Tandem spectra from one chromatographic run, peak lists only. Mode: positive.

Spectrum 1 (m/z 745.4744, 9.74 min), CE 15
745.480; 100
621.484; 81
184.072; 72
622.489; 26
146.981; 18
385.266; 14
733.252; 12
623.487; 12
736.719; 12
577.951; 10
622.479; 10
658.385; 10
662.410; 9
723.262; 9
313.271; 8
721.541; 7
185.075; 7
257.136; 7
595.874; 7
686.215; 7
734.277; 6
727.962; 6

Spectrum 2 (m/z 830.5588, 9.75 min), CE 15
830.561; 100
647.496; 49
771.483; 39
648.503; 31
772.494; 16
649.510; 8
647.513; 8
773.502; 7
648.490; 7
184.072; 5
772.475; 5
146.982; 5
89.060; 5
625.516; 4
593.834; 3
724.454; 3
192.133; 3
773.480; 3
405.034; 2
640.367; 2
650.514; 2
802.940; 2

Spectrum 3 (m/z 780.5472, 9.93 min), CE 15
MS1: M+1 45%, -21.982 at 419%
780.547; 100
184.073; 53
597.481; 52
721.472; 34
598.485; 21
146.982; 14
722.478; 13
575.495; 8
576.504; 8
575.506; 8
86.097; 7
599.488; 6
723.478; 5
125.000; 5
465.236; 4
577.505; 2
441.233; 1

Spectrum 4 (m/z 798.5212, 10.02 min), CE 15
738.451; 100
798.519; 67
739.451; 28
184.074; 22
739.467; 22
737.442; 20
86.096; 17
796.525; 13
740.456; 13
739.432; 10
162.958; 10
796.506; 10
712.564; 10
796.983; 9
614.460; 8
673.913; 8
746.211; 7
772.504; 7
740.444; 7
681.390; 7
164.956; 7
786.091; 7

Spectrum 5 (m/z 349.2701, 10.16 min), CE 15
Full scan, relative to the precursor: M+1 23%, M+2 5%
349.271; 100
167.996; 15
197.153; 7
324.191; 7
154.075; 7
137.038; 6
255.135; 6
80.031; 5
293.222; 4
208.919; 4
167.991; 3

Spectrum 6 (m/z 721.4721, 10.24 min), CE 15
597.483; 100
721.473; 84
598.484; 44
146.982; 23
599.488; 16
575.500; 12
576.505; 11
575.511; 9
695.419; 4
577.510; 3
605.119; 3
621.379; 3
353.213; 3
452.783; 2
600.500; 2
103.075; 2
216.148; 2
359.984; 2
599.396; 2
624.012; 2

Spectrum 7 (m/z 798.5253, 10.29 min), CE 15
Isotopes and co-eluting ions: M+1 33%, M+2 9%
798.526; 100
738.453; 89
739.452; 50
740.458; 12
737.446; 8
796.529; 7
184.072; 6
737.464; 5
796.512; 4
576.500; 4
614.465; 4
86.097; 3
162.956; 3
741.450; 3
740.433; 2
739.480; 2
479.283; 2
437.274; 2
693.977; 2
741.471; 2
431.930; 2
738.362; 2

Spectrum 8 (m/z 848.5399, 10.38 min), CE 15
780.539; 100
781.555; 49
780.555; 45
848.534; 40
597.480; 38
575.505; 20
721.478; 18
721.466; 18
598.489; 16
782.556; 16
321.800; 12
722.470; 10
599.488; 10
841.527; 9
846.739; 9
724.497; 9
676.397; 8
713.143; 7
722.486; 7
179.112; 7
835.906; 7
716.456; 6

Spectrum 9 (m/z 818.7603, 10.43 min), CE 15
818.755; 100
184.073; 57
797.663; 47
806.570; 38
761.445; 34
807.018; 30
817.102; 28
815.508; 28
687.950; 24
764.526; 22
760.493; 21
786.295; 21
681.826; 21
759.504; 20
89.060; 20
791.093; 20
816.867; 20
627.409; 19
774.764; 19
373.234; 19
573.429; 19
578.016; 19

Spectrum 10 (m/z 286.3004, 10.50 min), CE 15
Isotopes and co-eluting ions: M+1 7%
257.135; 100
237.237; 60
228.122; 58
286.302; 56
245.152; 36
123.082; 33
188.980; 27
205.963; 27
258.129; 27

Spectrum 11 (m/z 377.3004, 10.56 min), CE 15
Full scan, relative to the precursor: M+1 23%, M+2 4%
377.301; 100
140.052; 36
212.139; 7
282.248; 6
65.973; 6
139.816; 4
273.026; 4
329.136; 4
332.828; 4
322.160; 4
341.027; 3
335.964; 3
230.130; 3
94.074; 2
251.086; 2
259.142; 2
145.949; 2
239.734; 2
371.286; 2
309.838; 2
180.140; 2
305.867; 2

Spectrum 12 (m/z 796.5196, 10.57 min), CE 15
796.520; 100
737.448; 58
184.073; 30
738.458; 21
738.440; 9
86.096; 8
185.074; 7
739.447; 7
782.495; 6
788.490; 5
674.522; 5
780.539; 4
357.226; 3
782.984; 3
751.326; 3
744.469; 3
770.974; 3
763.534; 3
764.948; 3
575.508; 3
785.724; 3
791.262; 3

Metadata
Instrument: Waters SYNAPT G2-S
